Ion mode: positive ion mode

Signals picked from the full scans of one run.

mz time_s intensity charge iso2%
546.345 786 4.9e1 - -
747.360 786 4.2e1 - -
466.686 786 1.5e1 - -
812.385 787 4.3e1 1 -
712.425 787 3.3e1 - -
874.461 787 2.7e1 - -
890.466 787 5.6e1 - -
439.157 788 1.7e1 - -
141.980 788 3.9e1 - -
113.967 788 2.4e1 - -
142.995 788 1.6e1 - -
340.346 789 1.7e1 - -
158.967 789 2.8e1 - -
115.969 789 2.6e1 - -
158.007 790 1.3e1 - -
869.419 792 4.8e1 - -
436.231 792 2.8e1 - -
335.241 792 1.7e1 - -
245.221 792 1.5e1 - -
155.004 792 1.4e1 - -
269.953 792 1.2e1 - -
869.402 793 4.4e1 - -
493.138 793 3.9e1 - -
839.412 793 1.2e1 - -
488.128 793 1.6e1 - -
263.226 794 5.9e1 - -
492.154 794 2.3e1 - -
140.997 794 3.3e1 - -
143.961 795 5.5e1 - -
591.056 795 2.3e1 - -
101.076 796 1.4e1 - -
418.215 796 4.2e1 - -
142.992 796 1.4e1 - -
158.962 797 2.4e1 - -
112.519 798 2.8e1 - -
115.969 799 2.8e1 - -
493.133 799 2.2e1 - -
457.202 800 5.3e1 - -
182.979 800 2.3e1 - -
154.970 800 1.7e1 - -
158.961 800 2.3e1 - -
139.990 801 6.9e1 - -
418.223 801 2.2e1 - -
313.890 801 2.0e1 - -
144.987 801 1.3e1 - -
353.251 802 5.3e1 - -
113.969 802 2.4e1 - -
140.994 803 3.0e1 - -
243.876 803 2.9e1 - -
125.973 803 1.2e1 - -
182.962 804 3.1e1 - -
241.883 804 2.0e1 - -
100.017 804 1.6e1 - -
143.963 804 4.6e1 - -
186.975 804 2.4e1 - -
245.870 804 2.1e1 - -
243.880 805 2.2e1 - -
223.987 805 2.0e1 - -
184.984 806 5.2e1 - -
145.956 806 1.9e1 - -
101.077 806 2.1e1 - -
100.014 807 1.5e1 - -
143.962 807 4.2e1 - -
140.997 807 2.8e1 - -
223.983 808 1.3e1 - -
580.177 808 2.6e1 - -
510.681 808 1.2e1 - -
1009.397 809 2.9e1 - -
539.643 809 2.2e1 - -
512.188 809 7.5e1 2 -
538.154 809 4.4e1 - -
291.100 809 3.7e1 - -
538.642 809 2.0e1 - -
111.119 809 1.7e1 - -
1122.267 809 1.6e1 - -
607.133 809 1.4e1 - -
578.154 810 6.8e1 - -
1505.563 810 6.2e1 - -
528.294 810 6.1e1 - -
514.269 810 4.3e1 - -
542.157 810 3.9e1 - -
270.585 810 3.8e1 - -
582.163 810 2.1e1 - -
1044.354 810 1.7e1 - -
186.981 810 1.7e1 - -
1045.332 810 1.4e1 - -
339.269 810 1.3e1 - -
894.409 810 6.7e1 - -
271.084 810 6.6e1 - -
291.596 810 5.3e1 2 -
491.246 810 4.7e1 - -
780.254 810 4.3e1 2 -
1559.514 810 2.2e1 - -
141.988 810 2.1e1 - -
1469.639 810 2.0e1 - -
919.452 810 1.2e1 - -
713.151 811 5.9e1 1 -
1019.365 811 5.5e1 1 -
968.478 811 4.4e1 - -
1018.352 811 3.1e1 - -
753.301 811 1.4e1 - -
537.155 811 7.0e1 - -
1506.538 811 4.8e1 - -
509.252 811 3.5e1 - -
781.743 811 2.4e1 - -
1469.678 811 1.9e1 - -
511.692 812 6.5e1 - -
917.428 812 6.2e1 - -
1024.380 812 6.0e1 - -
338.267 812 2.2e1 - -
531.240 812 2.0e1 - -
538.145 812 3.9e1 - -
336.307 812 3.7e1 - -
579.152 812 2.9e1 - -
271.585 812 2.2e1 - -
510.692 812 1.6e1 - -
687.067 812 1.6e1 - -
583.298 812 1.3e1 - -
639.077 813 3.1e1 - -
888.436 813 3.0e1 - -
435.219 813 2.5e1 - -
685.067 813 2.2e1 - -
1009.411 813 2.0e1 - -
101.077 813 2.4e1 - -
165.995 813 1.2e1 - -
492.243 813 1.2e1 - -
243.877 814 1.4e1 - -
510.194 814 2.5e1 - -
509.243 815 2.9e1 - -
140.993 815 2.8e1 - -
110.021 815 1.9e1 - -
540.654 815 1.9e1 - -
1009.402 815 1.3e1 - -
536.156 816 4.7e1 - -
182.959 816 3.2e1 - -
292.103 816 1.6e1 - -
542.145 816 3.2e1 - -
917.437 816 2.8e1 - -
639.070 817 3.6e1 - -
537.150 817 5.1e1 - -
338.258 817 1.7e1 - -
539.637 817 1.4e1 - -
145.953 818 1.4e1 - -
284.896 819 1.4e1 - -
640.076 819 1.3e1 - -
534.243 819 4.1e1 - -
140.996 819 3.8e1 - -
182.964 820 2.4e1 - -
115.970 820 2.5e1 - -
101.075 820 2.2e1 - -
141.985 821 3.9e1 - -
691.376 821 1.3e1 - -
101.011 821 1.2e1 - -
417.220 823 5.9e1 - -
277.205 823 5.4e1 - -
143.960 823 5.1e1 - -
505.216 823 7.6e1 - -
112.521 823 3.4e1 - -
333.115 823 2.6e1 - -
245.877 823 1.6e1 - -
457.207 824 2.6e1 - -
243.879 825 3.9e1 - -
447.230 825 3.0e1 - -
223.985 825 2.4e1 - -
319.285 825 1.8e1 - -
517.344 826 1.9e1 - -
140.997 827 4.0e1 - -
117.967 827 1.4e1 - -
312.242 828 2.3e1 - -
144.982 829 1.3e1 - -
417.209 830 4.7e1 - -
263.223 830 2.6e1 - -
145.956 830 1.8e1 - -
140.993 830 3.6e1 - -
186.977 831 4.8e1 - -
143.962 831 5.6e1 - -
141.984 831 3.9e1 - -
182.961 831 3.3e1 - -
545.334 831 2.2e1 - -
115.968 832 3.1e1 - -
100.017 832 1.9e1 - -
245.872 832 1.8e1 - -
385.269 832 1.7e1 - -
545.349 832 1.6e1 - -
747.366 832 1.5e1 - -
101.076 832 2.3e1 - -
223.977 832 2.1e1 - -
505.219 832 1.6e1 - -
158.959 832 1.4e1 - -
101.511 833 1.3e1 - -
142.990 833 2.2e1 - -
110.021 836 2.2e1 - -
158.964 836 2.0e1 - -
113.968 836 1.9e1 - -
182.962 837 3.4e1 - -
223.982 837 2.3e1 1 -
140.997 838 4.7e1 - -
186.978 839 4.4e1 - -
143.960 839 5.0e1 - -
417.218 839 2.6e1 - -
